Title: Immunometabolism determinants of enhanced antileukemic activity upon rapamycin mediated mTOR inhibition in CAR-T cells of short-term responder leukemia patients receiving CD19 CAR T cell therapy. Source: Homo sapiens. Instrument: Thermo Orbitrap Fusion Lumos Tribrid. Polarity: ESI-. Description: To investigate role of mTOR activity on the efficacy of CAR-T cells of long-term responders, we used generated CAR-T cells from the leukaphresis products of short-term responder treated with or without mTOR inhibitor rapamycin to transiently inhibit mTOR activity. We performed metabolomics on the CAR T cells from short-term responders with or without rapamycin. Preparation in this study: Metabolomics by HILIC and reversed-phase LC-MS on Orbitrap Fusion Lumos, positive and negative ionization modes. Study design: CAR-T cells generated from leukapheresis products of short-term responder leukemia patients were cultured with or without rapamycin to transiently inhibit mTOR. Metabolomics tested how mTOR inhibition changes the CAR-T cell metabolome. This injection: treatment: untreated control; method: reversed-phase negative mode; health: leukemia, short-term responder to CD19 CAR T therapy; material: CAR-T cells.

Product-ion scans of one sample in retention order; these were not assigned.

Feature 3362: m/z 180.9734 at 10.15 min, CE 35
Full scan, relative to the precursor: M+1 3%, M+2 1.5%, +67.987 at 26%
44.998 / 1000, 49.004 / 153, 68.995 / 71, 90.904 / 62, 92.920 / 367, 92.993 / 741, 93.034 / 31, 113.061 / 23, 136.983 / 77

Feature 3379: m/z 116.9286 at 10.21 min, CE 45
99.925 / 1000, 116.928 / 58

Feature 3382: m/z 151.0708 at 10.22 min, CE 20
86.051 / 46, 88.067 / 1000, 106.077 / 788, 151.070 / 148

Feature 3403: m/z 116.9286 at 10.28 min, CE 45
99.925 / 1000, 116.928 / 63

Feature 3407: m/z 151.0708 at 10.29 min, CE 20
45.986 / 21, 46.993 / 21, 86.051 / 46, 88.067 / 1000, 91.915 / 20, 106.077 / 784, 143.090 / 21, 151.070 / 173

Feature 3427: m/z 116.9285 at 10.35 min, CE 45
99.925 / 1000, 116.928 / 53

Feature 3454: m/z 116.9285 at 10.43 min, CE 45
99.925 / 1000, 116.928 / 59

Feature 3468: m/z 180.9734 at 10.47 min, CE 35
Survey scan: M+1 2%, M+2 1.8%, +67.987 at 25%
44.998 / 1000, 49.004 / 120, 68.995 / 71, 90.904 / 44, 92.920 / 327, 92.993 / 723, 93.034 / 23, 136.983 / 92

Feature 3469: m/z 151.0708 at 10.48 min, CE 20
86.051 / 45, 88.067 / 1000, 106.077 / 763, 151.070 / 139

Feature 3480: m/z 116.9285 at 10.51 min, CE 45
99.925 / 1000, 116.928 / 61

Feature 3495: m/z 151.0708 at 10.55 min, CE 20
86.051 / 56, 88.067 / 1000, 106.077 / 732, 107.050 / 27, 151.070 / 167

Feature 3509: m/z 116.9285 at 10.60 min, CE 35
73.029 / 36, 99.925 / 1000, 116.928 / 306

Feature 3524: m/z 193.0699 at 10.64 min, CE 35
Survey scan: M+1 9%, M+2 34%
41.998 / 59, 44.014 / 103, 44.926 / 31, 44.998 / 99, 63.042 / 29, 67.017 / 30, 68.996 / 47, 86.950 / 137, 89.003 / 40, 92.058 / 1000, 92.996 / 31, 102.933 / 514, 104.995 / 118, 130.939 / 128, 132.990 / 54, 144.834 / 28, 155.921 / 27

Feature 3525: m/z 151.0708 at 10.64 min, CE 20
86.051 / 30, 88.067 / 1000, 103.000 / 23, 106.077 / 702, 133.060 / 26, 151.070 / 136

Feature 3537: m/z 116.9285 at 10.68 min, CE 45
99.925 / 1000, 116.928 / 61

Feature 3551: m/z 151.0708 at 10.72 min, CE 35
75.005 / 45, 84.926 / 39, 86.051 / 523, 88.067 / 1000, 90.999 / 56, 98.113 / 36, 106.077 / 423

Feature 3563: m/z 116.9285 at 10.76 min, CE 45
99.925 / 1000, 116.928 / 57

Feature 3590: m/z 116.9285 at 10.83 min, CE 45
99.925 / 1000, 116.928 / 62

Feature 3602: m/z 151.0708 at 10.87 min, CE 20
45.941 / 23, 63.054 / 24, 86.051 / 48, 88.067 / 1000, 94.046 / 21, 106.077 / 771, 130.992 / 40, 151.070 / 179

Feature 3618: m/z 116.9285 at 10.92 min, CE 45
99.925 / 1000, 116.928 / 58

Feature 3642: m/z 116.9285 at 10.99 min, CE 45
99.925 / 1000, 116.928 / 60

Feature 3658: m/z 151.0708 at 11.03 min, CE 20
74.012 / 21, 86.051 / 39, 88.067 / 1000, 101.919 / 21, 106.077 / 767, 106.993 / 25, 118.900 / 21, 130.993 / 30, 135.900 / 21, 151.070 / 146

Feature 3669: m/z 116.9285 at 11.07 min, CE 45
99.925 / 1000, 116.928 / 62

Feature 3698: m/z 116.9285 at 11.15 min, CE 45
99.925 / 1000, 116.928 / 59

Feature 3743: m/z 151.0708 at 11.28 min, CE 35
44.998 / 47, 57.952 / 42, 58.000 / 42, 62.067 / 45, 63.024 / 58, 82.994 / 70, 86.051 / 463, 88.067 / 1000, 88.997 / 60, 90.998 / 52, 103.000 / 48, 106.077 / 478, 111.005 / 52

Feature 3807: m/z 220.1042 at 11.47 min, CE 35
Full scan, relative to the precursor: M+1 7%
68.995 / 1000, 112.001 / 23, 116.995 / 23, 129.867 / 27, 150.101 / 51

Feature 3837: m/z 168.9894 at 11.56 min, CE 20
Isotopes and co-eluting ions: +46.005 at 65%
57.034 / 484, 62.965 / 321, 68.996 / 577, 79.019 / 309, 92.995 / 798, 97.065 / 329, 112.057 / 290, 120.991 / 817, 125.097 / 776, 128.995 / 1000, 148.985 / 463, 149.045 / 319, 168.990 / 851

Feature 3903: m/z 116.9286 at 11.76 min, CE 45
99.925 / 1000, 116.928 / 59

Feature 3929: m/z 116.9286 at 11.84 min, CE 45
99.925 / 1000, 116.928 / 60

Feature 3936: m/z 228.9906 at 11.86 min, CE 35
44.998 / 29, 59.013 / 23, 68.995 / 506, 92.995 / 447, 112.985 / 1000, 142.992 / 160, 167.144 / 25
